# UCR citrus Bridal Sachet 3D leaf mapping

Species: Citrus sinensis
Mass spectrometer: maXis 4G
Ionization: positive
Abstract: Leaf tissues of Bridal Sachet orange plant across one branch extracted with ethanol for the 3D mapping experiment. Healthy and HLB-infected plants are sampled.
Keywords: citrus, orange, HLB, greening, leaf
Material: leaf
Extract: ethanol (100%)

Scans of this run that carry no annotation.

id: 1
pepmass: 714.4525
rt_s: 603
peak_mz, Intensity
133.083, 4
171.062, 4
233.189, 3
243.124, 5
259.114, 4
303.139, 3
331.180, 5
435.214, 4
463.256, 4
641.315, 3
641.359, 10
710.500, 4
711.497, 7
714.450, 100
//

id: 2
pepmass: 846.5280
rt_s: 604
peak_mz, Intensity
216.099, 5
248.906, 5
273.118, 4
275.175, 5
291.943, 4
595.329, 5
658.428, 5
695.967, 4
773.419, 6
808.009, 16
842.575, 9
843.474, 5
843.561, 5
846.525, 100
//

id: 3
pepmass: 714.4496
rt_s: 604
peak_mz, Intensity
215.088, 2
271.156, 6
277.202, 2
278.213, 2
303.084, 3
303.140, 4
391.192, 2
463.251, 4
464.262, 3
479.236, 3
644.921, 2
710.489, 5
711.525, 2
714.447, 100
//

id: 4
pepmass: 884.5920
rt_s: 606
peak_mz, Intensity
89.058, 12
90.064, 7
133.090, 8
147.067, 7
165.091, 8
207.138, 9
209.110, 9
215.084, 7
233.191, 15
309.185, 7
321.243, 9
867.539, 10
881.462, 8
884.591, 100
//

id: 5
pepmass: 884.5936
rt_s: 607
peak_mz, Intensity
89.060, 14
90.063, 9
115.083, 13
121.061, 8
133.086, 24
233.188, 20
390.894, 8
397.234, 10
397.666, 8
699.409, 8
845.130, 8
867.579, 10
868.561, 12
884.600, 100
//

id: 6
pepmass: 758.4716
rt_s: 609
peak_mz, Intensity
127.036, 4
135.076, 2
202.081, 5
210.117, 2
233.184, 2
419.223, 3
420.229, 3
463.489, 3
620.655, 2
654.198, 2
737.480, 3
738.525, 3
754.515, 4
758.474, 100
//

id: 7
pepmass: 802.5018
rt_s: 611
peak_mz, Intensity
133.084, 4
209.117, 4
271.152, 5
287.147, 10
316.183, 4
360.133, 4
375.196, 4
479.239, 4
523.266, 4
782.513, 4
798.546, 16
799.177, 4
799.543, 6
802.502, 100
//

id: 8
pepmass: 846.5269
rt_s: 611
peak_mz, Intensity
134.989, 5
155.065, 6
177.132, 5
243.116, 9
339.305, 7
375.180, 5
636.954, 7
654.931, 5
713.435, 9
713.477, 7
807.999, 14
842.581, 12
843.573, 10
846.532, 100
//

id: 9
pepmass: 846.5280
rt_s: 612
peak_mz, Intensity
87.043, 6
89.055, 6
183.091, 7
216.086, 6
227.029, 6
243.114, 6
266.162, 7
304.960, 6
523.256, 7
761.591, 8
773.418, 9
808.004, 8
842.573, 16
846.527, 100
//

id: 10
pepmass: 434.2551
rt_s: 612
peak_mz, Intensity
89.058, 20
107.085, 13
172.990, 14
177.108, 17
233.178, 10
237.070, 12
243.159, 12
303.858, 12
387.709, 11
403.895, 16
415.246, 29
415.302, 11
431.753, 21
434.253, 100
//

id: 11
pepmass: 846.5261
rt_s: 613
peak_mz, Intensity
149.094, 7
331.176, 6
375.209, 7
419.222, 8
507.279, 7
595.329, 7
596.355, 6
596.669, 7
713.436, 9
773.446, 16
807.998, 30
842.570, 27
843.582, 12
846.527, 100
//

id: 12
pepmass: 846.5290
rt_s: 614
peak_mz, Intensity
133.086, 8
212.132, 5
229.105, 8
278.231, 6
287.142, 6
331.172, 5
454.849, 6
535.327, 7
639.372, 6
658.745, 8
713.426, 7
808.008, 28
842.561, 22
846.531, 100
//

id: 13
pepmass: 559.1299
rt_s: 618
peak_mz, Intensity
133.085, 6
223.063, 8
224.068, 4
225.043, 12
226.036, 4
277.219, 4
283.042, 4
287.007, 5
301.057, 9
357.066, 8
372.100, 6
373.096, 10
374.089, 4
559.131, 100
//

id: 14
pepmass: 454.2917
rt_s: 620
peak_mz, Intensity
131.070, 57
221.134, 55
232.125, 59
243.116, 52
254.132, 54
282.183, 45
304.201, 68
315.727, 64
325.841, 52
389.214, 100
445.282, 91
447.254, 62
451.296, 82
452.286, 86
//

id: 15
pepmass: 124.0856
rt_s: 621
peak_mz, Intensity
88.931, 11
124.086, 100
//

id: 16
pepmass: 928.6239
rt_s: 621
peak_mz, Intensity
89.059, 18
128.945, 9
133.084, 11
161.100, 10
233.186, 16
263.855, 9
318.044, 10
365.101, 11
365.255, 11
824.512, 13
911.584, 13
912.315, 9
925.013, 12
928.624, 100
//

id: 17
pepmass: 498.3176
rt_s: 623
peak_mz, Intensity
113.870, 12
133.089, 19
252.158, 13
257.138, 12
393.201, 13
423.225, 12
431.752, 13
433.255, 22
433.738, 23
487.832, 20
495.244, 21
495.318, 100
496.291, 23
498.313, 16
//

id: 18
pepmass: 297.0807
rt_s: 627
peak_mz, Intensity
209.015, 33
225.039, 71
225.059, 46
227.019, 42
252.969, 25
265.015, 61
266.991, 96
281.050, 34
283.027, 100
283.175, 38
284.026, 36
284.182, 28
285.003, 26
290.018, 25
//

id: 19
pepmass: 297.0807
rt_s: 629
peak_mz, Intensity
87.045, 39
166.057, 39
177.113, 41
223.027, 45
224.042, 30
227.023, 28
239.012, 34
243.884, 17
248.986, 100
265.020, 27
266.994, 80
268.982, 50
283.032, 70
//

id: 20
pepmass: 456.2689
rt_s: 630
peak_mz, Intensity
89.057, 22
133.088, 11
166.088, 11
177.096, 11
186.110, 11
213.161, 9
254.148, 11
261.127, 13
282.179, 11
435.226, 11
445.290, 11
451.236, 11
453.781, 29
456.270, 100
//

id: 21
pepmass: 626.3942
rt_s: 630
peak_mz, Intensity
89.059, 2
133.085, 2
174.043, 3
218.077, 2
243.116, 2
271.153, 2
287.142, 2
391.185, 3
419.226, 2
623.447, 6
624.442, 2
626.396, 100
//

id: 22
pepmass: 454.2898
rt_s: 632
peak_mz, Intensity
87.045, 36
89.057, 34
121.063, 26
166.086, 24
203.045, 31
205.076, 25
386.748, 33
387.236, 29
389.714, 58
390.939, 25
436.765, 29
450.290, 46
451.290, 100
452.292, 48
//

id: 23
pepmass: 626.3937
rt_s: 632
peak_mz, Intensity
133.085, 3
171.063, 2
199.092, 2
234.194, 2
259.114, 2
303.131, 2
375.190, 2
391.275, 2
623.450, 5
626.395, 100
//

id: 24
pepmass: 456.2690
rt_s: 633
peak_mz, Intensity
89.057, 14
119.042, 10
122.067, 9
133.085, 16
165.092, 12
166.088, 26
173.126, 11
221.135, 11
277.214, 10
389.207, 12
407.204, 10
451.236, 47
454.292, 10
456.270, 100
//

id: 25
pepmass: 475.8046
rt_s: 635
peak_mz, Intensity
89.057, 48
113.130, 42
121.065, 74
133.085, 35
148.086, 38
166.091, 98
210.115, 40
255.167, 47
361.206, 42
409.249, 36
411.232, 65
459.273, 100
467.293, 56
475.800, 53
//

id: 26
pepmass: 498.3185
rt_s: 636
peak_mz, Intensity
80.060, 12
133.088, 19
199.123, 21
232.131, 21
278.224, 13
346.247, 11
430.768, 16
432.773, 14
444.265, 16
486.828, 20
487.330, 17
489.825, 12
495.272, 14
495.318, 100
//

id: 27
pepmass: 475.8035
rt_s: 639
peak_mz, Intensity
89.060, 44
121.064, 100
163.070, 27
165.090, 40
232.130, 26
306.138, 26
409.235, 40
411.228, 25
435.307, 34
459.278, 52
464.813, 39
467.280, 29
472.755, 40
475.804, 30
//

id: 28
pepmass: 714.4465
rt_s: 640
peak_mz, Intensity
171.056, 3
184.886, 2
199.094, 3
243.118, 4
287.141, 6
375.202, 4
435.222, 3
463.252, 2
479.247, 3
641.353, 3
647.434, 2
710.496, 3
711.490, 6
714.447, 100
//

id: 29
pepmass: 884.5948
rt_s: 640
peak_mz, Intensity
89.057, 13
119.043, 7
129.071, 6
133.085, 14
134.087, 9
165.093, 11
175.104, 7
177.115, 13
233.188, 27
234.184, 7
277.166, 7
277.215, 12
758.469, 6
884.589, 100
//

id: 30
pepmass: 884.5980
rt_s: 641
peak_mz, Intensity
89.061, 14
117.092, 6
133.081, 13
149.093, 9
177.135, 6
233.189, 26
246.991, 6
346.790, 6
552.648, 5
695.711, 6
772.699, 6
867.564, 22
867.764, 6
884.590, 100
//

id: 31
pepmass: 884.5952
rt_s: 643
peak_mz, Intensity
89.058, 11
131.071, 5
147.065, 5
177.107, 5
184.894, 5
186.111, 5
233.187, 34
277.215, 10
309.186, 4
421.226, 5
499.287, 4
713.457, 8
867.584, 10
884.593, 100
//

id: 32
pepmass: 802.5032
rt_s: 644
peak_mz, Intensity
199.092, 4
257.143, 4
287.141, 4
375.195, 3
428.905, 4
523.274, 4
551.296, 3
729.412, 5
781.513, 6
798.546, 11
799.449, 7
799.562, 5
800.459, 4
802.501, 100
//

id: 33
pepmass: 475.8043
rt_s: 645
peak_mz, Intensity
89.059, 85
133.084, 52
166.088, 57
177.112, 89
188.100, 48
209.116, 64
232.132, 49
254.147, 52
411.238, 48
411.730, 57
459.276, 100
467.305, 59
467.796, 97
473.327, 66
//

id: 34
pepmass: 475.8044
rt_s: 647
peak_mz, Intensity
89.059, 76
133.084, 99
188.100, 44
221.138, 51
233.182, 24
265.160, 42
277.216, 56
363.186, 25
408.742, 32
409.247, 59
409.304, 25
460.277, 31
464.814, 88
467.288, 100
//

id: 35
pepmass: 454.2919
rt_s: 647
peak_mz, Intensity
89.058, 59
121.063, 54
149.062, 38
177.110, 74
209.119, 44
254.890, 32
277.216, 40
387.233, 31
389.199, 45
389.712, 59
445.284, 50
445.778, 47
451.296, 100
452.303, 59
//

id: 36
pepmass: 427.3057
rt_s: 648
peak_mz, Intensity
89.059, 36
90.061, 7
133.085, 18
144.982, 9
166.096, 7
202.856, 7
226.961, 9
241.142, 8
259.214, 9
299.158, 13
315.179, 100
367.184, 8
389.074, 9
427.303, 23
//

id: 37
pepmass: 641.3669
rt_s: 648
peak_mz, Intensity
140.063, 7
171.012, 10
175.096, 9
222.844, 8
284.864, 9
316.109, 8
349.180, 10
444.768, 11
450.013, 9
475.049, 10
544.838, 11
612.870, 7
639.368, 34
641.364, 100
//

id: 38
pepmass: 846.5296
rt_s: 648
peak_mz, Intensity
183.096, 6
259.106, 6
287.144, 5
299.195, 6
377.194, 6
419.220, 7
435.231, 5
606.841, 5
733.382, 7
805.055, 7
808.001, 11
842.558, 12
843.566, 16
846.526, 100
//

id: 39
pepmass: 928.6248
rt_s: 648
peak_mz, Intensity
89.060, 25
113.062, 12
133.084, 19
161.094, 11
165.088, 17
195.015, 13
230.965, 13
248.916, 13
261.227, 16
277.216, 13
368.159, 12
758.463, 14
801.490, 12
928.619, 100
//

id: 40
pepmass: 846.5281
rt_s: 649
peak_mz, Intensity
89.058, 11
171.060, 8
199.052, 7
199.097, 7
226.947, 7
271.148, 7
507.271, 7
595.339, 6
713.441, 6
808.010, 13
809.010, 7
825.551, 6
842.564, 7
846.523, 100
//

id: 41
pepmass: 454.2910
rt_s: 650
peak_mz, Intensity
135.082, 28
144.080, 26
149.093, 29
165.087, 43
177.103, 61
233.210, 42
290.167, 25
309.192, 31
317.156, 29
389.718, 25
437.251, 29
445.271, 38
451.219, 28
451.290, 100
//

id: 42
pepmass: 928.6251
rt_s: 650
peak_mz, Intensity
89.059, 19
133.084, 16
215.113, 10
278.211, 10
331.154, 11
339.147, 10
424.824, 10
576.830, 12
669.426, 18
675.316, 10
713.438, 13
757.481, 14
925.022, 15
928.620, 100
//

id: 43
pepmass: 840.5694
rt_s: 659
peak_mz, Intensity
87.044, 9
89.057, 18
121.064, 5
133.082, 6
147.078, 13
150.067, 7
177.112, 7
233.187, 18
259.202, 5
277.211, 20
823.504, 7
823.561, 7
824.544, 5
840.576, 100
//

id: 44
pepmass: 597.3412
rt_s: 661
peak_mz, Intensity
101.069, 12
133.087, 13
141.923, 12
177.099, 8
184.887, 10
283.884, 8
458.823, 13
482.273, 9
500.280, 17
527.291, 8
582.711, 8
594.332, 9
595.337, 17
597.338, 100
//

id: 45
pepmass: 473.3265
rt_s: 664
peak_mz, Intensity
89.060, 33
121.062, 45
133.083, 53
177.109, 25
254.145, 25
277.216, 22
315.168, 23
359.206, 100
360.222, 27
411.226, 40
464.808, 27
467.294, 25
471.331, 87
473.329, 22
//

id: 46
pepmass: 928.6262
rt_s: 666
peak_mz, Intensity
89.059, 21
133.090, 11
147.076, 12
210.951, 14
233.196, 24
263.151, 11
277.212, 20
321.941, 13
391.189, 12
713.423, 15
757.476, 26
895.373, 14
924.022, 18
928.622, 100
//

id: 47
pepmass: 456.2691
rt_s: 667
peak_mz, Intensity
88.998, 17
176.052, 16
205.069, 17
210.119, 35
225.043, 39
232.120, 32
233.198, 16
277.229, 24
291.125, 22
298.159, 19
326.203, 17
348.734, 17
389.206, 16
456.270, 100
//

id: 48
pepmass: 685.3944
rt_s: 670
peak_mz, Intensity
305.826, 5
353.292, 18
378.102, 5
440.188, 6
524.395, 6
564.376, 6
612.300, 6
625.380, 10
626.777, 6
656.223, 9
683.370, 11
683.408, 16
683.459, 6
685.396, 100
//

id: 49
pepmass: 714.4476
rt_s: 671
peak_mz, Intensity
127.035, 2
149.089, 2
200.100, 2
213.108, 2
233.184, 2
287.140, 2
290.130, 2
303.138, 3
463.253, 2
479.234, 4
641.357, 3
710.505, 4
711.500, 6
714.449, 100
//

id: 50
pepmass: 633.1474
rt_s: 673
peak_mz, Intensity
223.062, 24
225.045, 15
285.010, 13
287.005, 8
299.062, 12
300.059, 8
356.076, 6
357.065, 10
358.066, 16
371.103, 11
372.099, 15
373.095, 26
374.100, 6
633.148, 100
//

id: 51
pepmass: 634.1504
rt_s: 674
peak_mz, Intensity
149.043, 6
224.064, 10
225.044, 11
226.043, 17
227.042, 13
299.070, 10
300.062, 9
301.060, 8
357.078, 10
358.063, 12
372.097, 16
373.099, 18
374.096, 9
634.148, 100
//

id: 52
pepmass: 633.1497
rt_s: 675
peak_mz, Intensity
223.065, 8
225.039, 7
285.025, 4
299.079, 4
355.068, 4
357.069, 8
358.068, 5
371.103, 15
372.096, 7
373.096, 28
374.095, 9
375.090, 4
447.126, 7
633.148, 100
//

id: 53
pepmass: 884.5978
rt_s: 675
peak_mz, Intensity
89.059, 9
133.081, 11
233.187, 31
249.880, 5
260.208, 5
330.262, 6
510.792, 5
659.919, 5
714.430, 5
841.714, 5
867.552, 12
868.581, 16
881.604, 7
884.596, 100
//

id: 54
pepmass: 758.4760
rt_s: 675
peak_mz, Intensity
177.109, 2
199.085, 2
199.099, 3
243.126, 4
271.149, 3
279.221, 2
287.137, 2
331.176, 4
347.177, 2
419.229, 3
479.249, 3
754.530, 4
755.519, 5
758.476, 100
//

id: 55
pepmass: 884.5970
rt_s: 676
peak_mz, Intensity
87.042, 8
89.058, 11
121.063, 4
131.078, 5
133.084, 14
149.098, 7
177.107, 7
233.188, 14
233.211, 6
277.213, 13
713.446, 12
867.577, 5
868.563, 6
884.592, 100
//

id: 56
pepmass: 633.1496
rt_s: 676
peak_mz, Intensity
89.059, 14
208.036, 12
227.021, 17
287.003, 18
299.055, 12
301.049, 11
355.066, 15
357.072, 15
371.096, 13
372.101, 37
373.102, 16
374.088, 11
432.090, 13
633.150, 100
//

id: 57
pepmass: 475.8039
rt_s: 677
peak_mz, Intensity
89.054, 48
90.059, 35
121.063, 37
133.083, 100
189.105, 20
210.117, 19
233.190, 32
254.137, 18
277.203, 26
304.189, 19
408.752, 42
409.750, 20
467.298, 20
473.320, 31
//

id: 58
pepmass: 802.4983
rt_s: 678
peak_mz, Intensity
133.084, 5
134.093, 3
171.061, 4
233.185, 4
287.140, 3
375.200, 3
463.244, 2
523.277, 3
567.294, 5
599.835, 3
798.545, 12
799.470, 3
799.557, 3
802.501, 100
//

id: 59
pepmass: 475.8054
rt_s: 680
peak_mz, Intensity
89.054, 98
94.073, 36
113.134, 38
133.087, 55
177.112, 38
188.072, 40
221.136, 41
234.197, 38
256.174, 36
348.222, 45
409.244, 52
411.733, 100
459.301, 53
467.273, 78
//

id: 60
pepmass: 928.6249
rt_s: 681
peak_mz, Intensity
93.067, 14
133.085, 16
135.079, 11
135.117, 10
209.124, 10
233.193, 23
610.776, 12
734.076, 12
757.475, 38
758.481, 11
760.482, 12
784.231, 14
911.585, 24
928.630, 100
//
